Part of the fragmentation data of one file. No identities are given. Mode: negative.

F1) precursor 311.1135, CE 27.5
166.026   23
151.002   5
125.023   3
101.023   4
85.028   4
71.013   6
59.012   100

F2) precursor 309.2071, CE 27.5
309.207   32
292.199   9
291.197   100
273.186   3
247.206   13
209.118   56
193.159   6
191.107   4
181.122   4
167.107   7
165.128   17
163.112   8
139.112   10
125.096   11
123.081   5
123.044   4
97.064   4
83.049   4
83.013   9
59.012   4

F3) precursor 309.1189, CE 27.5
309.119   100
267.108   3
161.045   3
147.065   10
129.055   9
119.034   10
113.023   9
101.023   17
99.044   3
95.013   2
89.023   19
85.028   9
73.028   4
72.992   2
71.049   2
71.013   28
59.012   69

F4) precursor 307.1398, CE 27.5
307.139   42
145.086   20
119.034   4
113.023   4
101.023   8
99.080   7
89.023   12
85.028   3
71.012   12
59.012   100

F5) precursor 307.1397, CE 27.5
307.141   19
145.086   4
132.029   5
120.995   18
119.034   4
113.023   6
101.023   10
99.007   5
89.023   11
85.028   6
71.013   17
59.013   100

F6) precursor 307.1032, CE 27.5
307.104   100
265.093   10
247.082   5
161.045   4
145.050   3
119.034   3
113.023   7
103.039   60
101.023   30
89.023   8
85.028   40
83.013   13
73.028   57
72.992   2
71.012   36
59.012   74
57.033   5

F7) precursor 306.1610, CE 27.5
306.160   25
289.181   7
164.091   4
163.087   100
106.065   10

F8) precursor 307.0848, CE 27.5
307.084   100
293.065   4
292.061   54
291.053   4
290.082   13
290.046   7
289.180   17
289.073   3
279.087   9
278.082   29
267.049   3
266.046   38
265.038   3
264.066   10
263.202   4
263.058   14
262.087   3
250.087   11
245.190   10
222.055   2
211.133   3
209.118   16
191.143   4
191.107   3
185.117   4
181.123   9
179.107   3
171.101   4
165.128   8
155.107   3
151.112   6
111.080   3
97.065   5
71.012   4
59.012   6
57.033   3

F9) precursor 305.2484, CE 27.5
305.248   59
287.238   21
275.237   4
269.227   6
262.226   3
261.222   31
233.227   3
205.195   10
167.143   3
153.127   6
153.091   11
139.075   15
135.080   3
127.112   5
109.065   8
99.044   6
97.065   4
95.049   3
87.044   100
73.028   11
72.020   19
71.049   3
71.012   21
69.033   4
59.012   6
57.033   9

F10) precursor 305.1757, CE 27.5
305.176   100
288.168   7
287.165   70
269.154   2
261.185   2
249.149   12
243.175   10
233.118   7
231.138   2
205.159   10
189.128   13
165.091   11
161.060   3
147.081   3
135.080   5
122.036   2
121.065   5
109.065   14
95.049   16
81.033   3
71.049   37
59.012   4

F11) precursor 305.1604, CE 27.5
287.129   6
275.128   3
231.159   4
217.087   9
191.070   6
173.096   11
163.040   5
161.045   25
159.029   6
147.081   9
143.034   3
120.996   5
119.049   4
119.034   25
113.023   46
111.007   5
107.049   11
106.041   9
101.023   82
99.008   12
95.013   8
93.033   4
89.023   55
87.007   4
85.028   43
83.013   14
73.028   25
72.992   5
71.013   100
59.012   98
58.005   4
57.033   6
55.018   7

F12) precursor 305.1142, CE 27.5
305.113   12
261.124   9
233.093   5
139.058   3
138.055   100
122.036   5
96.044   4
82.028   4
59.012   10

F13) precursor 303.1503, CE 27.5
303.150   64
161.079   4
160.076   100

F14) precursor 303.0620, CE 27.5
285.149   12
259.094   12
244.075   14
229.050   20
199.131   61
198.128   13
187.077   11
185.116   27
173.061   11
165.055   17
149.024   16
121.029   21
90.938   9
73.028   24
71.012   25
61.987   100
59.013   26

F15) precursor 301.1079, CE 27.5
301.109   17
287.044   13
286.033   5
272.020   12
257.118   3
245.118   5
244.025   8
243.053   5
228.030   7
227.107   5
217.087   4
216.006   5
211.112   10
200.035   4
198.100   5
197.096   73
182.073   13
149.060   7
93.033   5
59.012   100

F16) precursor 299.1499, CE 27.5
196.142   8
195.138   100
169.123   10
163.112   4
145.029   4
137.024   3
85.028   5
83.049   6
73.028   4
59.013   3
57.033   10

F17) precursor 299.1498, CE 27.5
196.142   5
195.138   100
177.038   3
169.122   8
165.127   4
163.112   5
151.112   6
149.096   9
145.029   11
139.112   4
137.096   5
123.080   4
121.028   34
99.080   3
85.064   5
85.028   8
83.049   14
73.028   4
71.012   5
59.012   8
57.033   23

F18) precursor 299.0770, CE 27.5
299.077   37
178.043   3
177.040   100
129.018   13
121.028   80
99.008   5
89.023   3
87.008   9
85.028   10
75.007   17
71.013   16
59.012   9
57.033   4

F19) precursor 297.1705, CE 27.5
224.137   6
223.133   100
205.123   12
195.138   12
179.143   4
167.107   5
89.023   4
71.012   4
59.013   9

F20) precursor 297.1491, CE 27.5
297.150   100
228.078   2
227.071   1
213.055   3
206.021   6
197.027   1
187.039   1
183.081   1
183.011   6
174.031   8
173.023   2
146.036   1
145.029   3
135.065   1
119.034   1
113.023   1
101.023   1
89.023   1
85.028   1
71.012   2
59.012   2

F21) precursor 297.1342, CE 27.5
294.263   5
276.991   6
235.134   13
211.133   12
193.123   100
191.106   7
177.091   55
163.202   6
137.096   24
135.081   27
111.044   13
109.065   22
85.028   9
71.013   8
59.012   42
57.057   5
57.033   55
50.070   5

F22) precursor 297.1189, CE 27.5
297.119   36
237.097   5
179.055   8
161.044   10
135.065   36
119.034   25
113.023   26
101.023   44
95.013   5
89.023   65
87.007   4
85.028   17
83.012   5
73.028   9
72.992   4
71.012   55
59.012   100

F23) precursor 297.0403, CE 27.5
297.040   100
295.025   13
270.049   2
269.045   30
251.034   1
227.034   2
225.054   2
201.055   1
185.023   1
183.044   2
178.998   18
177.018   7
176.982   4
175.003   5
161.023   1
159.044   2
151.003   1
149.024   5
135.065   1
135.008   1
131.013   3
121.028   1
119.034   1
117.033   16
113.023   1
111.008   1
107.013   3
101.023   2
91.018   1
89.023   4
89.002   2
71.012   3
68.997   1
65.002   4
63.023   3
59.013   6

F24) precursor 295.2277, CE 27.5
295.228   100
277.218   1
260.999   1
250.224   1
249.222   8
231.211   1
155.143   4
141.127   9
133.050   1
127.112   1
98.955   2
83.049   1
72.992   1
71.012   1
70.091   2
59.013   3

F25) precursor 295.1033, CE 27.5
295.103   100
235.082   3
189.055   5
179.055   3
161.060   3
161.045   7
129.018   14
121.028   39
119.034   20
115.039   3
113.023   15
111.008   3
101.023   29
95.012   3
89.023   32
87.007   3
85.028   38
83.012   5
73.028   5
72.992   6
71.012   39
59.012   83
58.005   3
57.033   7

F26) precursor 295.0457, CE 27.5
252.059   6
251.056   100
135.044   10
129.018   4
121.028   33
85.028   17
75.007   11
72.992   32
71.013   28
59.013   12

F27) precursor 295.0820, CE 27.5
295.081   4
173.045   100
155.034   4
137.023   4
121.028   24
111.044   5
93.033   23
67.018   4
59.012   7

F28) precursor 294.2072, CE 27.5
294.208   68
251.221   8
250.217   95
223.188   7
222.186   100
195.175   16
181.158   4
169.158   6
153.128   8
122.060   3
94.028   5
68.049   5
59.012   10

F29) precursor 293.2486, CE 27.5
293.249   100
270.731   1
236.104   2
221.153   2
206.764   1
96.959   18
71.012   1

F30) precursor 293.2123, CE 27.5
293.212   100
275.202   3
249.222   2
237.109   1
236.105   6
235.171   1
221.154   9
220.146   4
205.122   1
197.116   1
195.139   2
192.115   1
185.117   2
183.138   1
179.107   2
177.092   1
171.102   1
167.106   1
161.044   2
149.096   1
139.112   1
131.034   1
125.096   1
113.096   15
109.065   1
101.023   1
97.064   1
97.028   1
89.023   2
85.029   1
73.028   1
71.013   4
69.033   1
61.987   1
59.012   7
57.033   5

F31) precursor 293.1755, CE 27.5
293.176   8
237.108   5
236.105   73
222.157   6
221.154   100
220.146   50
205.123   7
192.115   7
177.091   5
71.012   9

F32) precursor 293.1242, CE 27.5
293.124   100
173.081   2
132.074   2
131.070   56
127.075   2
119.034   8
115.075   2
113.060   4
113.023   7
101.023   13
89.023   19
85.065   15
85.028   7
83.013   2
72.992   2
71.013   21
59.012   35
58.004   2

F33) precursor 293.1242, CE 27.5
293.124   100
131.070   58
127.075   2
119.034   9
113.060   4
113.023   8
101.023   13
89.023   19
85.064   13
85.028   6
83.012   2
73.028   2
72.992   2
71.012   22
59.012   36

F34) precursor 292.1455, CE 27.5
292.145   59
156.139   4
149.071   53
132.064   4
131.060   100
102.034   7

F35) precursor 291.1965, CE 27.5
291.196   100
73.028   53

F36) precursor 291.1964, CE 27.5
291.196   100
273.186   1
247.207   3
234.174   1
203.144   1
195.138   8
179.107   2
177.127   3
167.107   2
149.096   1
137.096   1
112.084   1
111.080   15
109.065   1
95.049   1
83.049   1
59.012   2
57.033   2

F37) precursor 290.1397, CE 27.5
290.140   100
273.186   1
272.128   1
263.201   1
260.066   1
247.206   1
205.074   6
204.066   4
192.065   1
191.057   2
190.050   5
188.071   1
185.117   1
185.035   1
183.017   10
175.075   1
172.039   1
164.034   1
151.026   15
121.101   1
121.028   4
119.085   1
111.080   1
93.033   1

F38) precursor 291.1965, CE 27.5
291.196   100
273.186   5
263.201   5
212.137   6
211.133   86
194.128   3
193.123   30
183.139   4
97.065   97
59.012   3

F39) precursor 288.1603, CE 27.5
288.160   100
176.035   5
149.047   1
137.042   1
137.023   2
136.039   35
135.032   8
134.024   40
109.028   4
108.044   4

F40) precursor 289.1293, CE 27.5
113.023   5
101.023   7
89.023   8
85.028   3
73.028   6
71.012   12
59.012   100

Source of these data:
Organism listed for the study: Citrus trifoliata
Acquired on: Q Exactive
Study: Reference metabolome of Citrus trifoliata, several tissues, redundant spectra removed
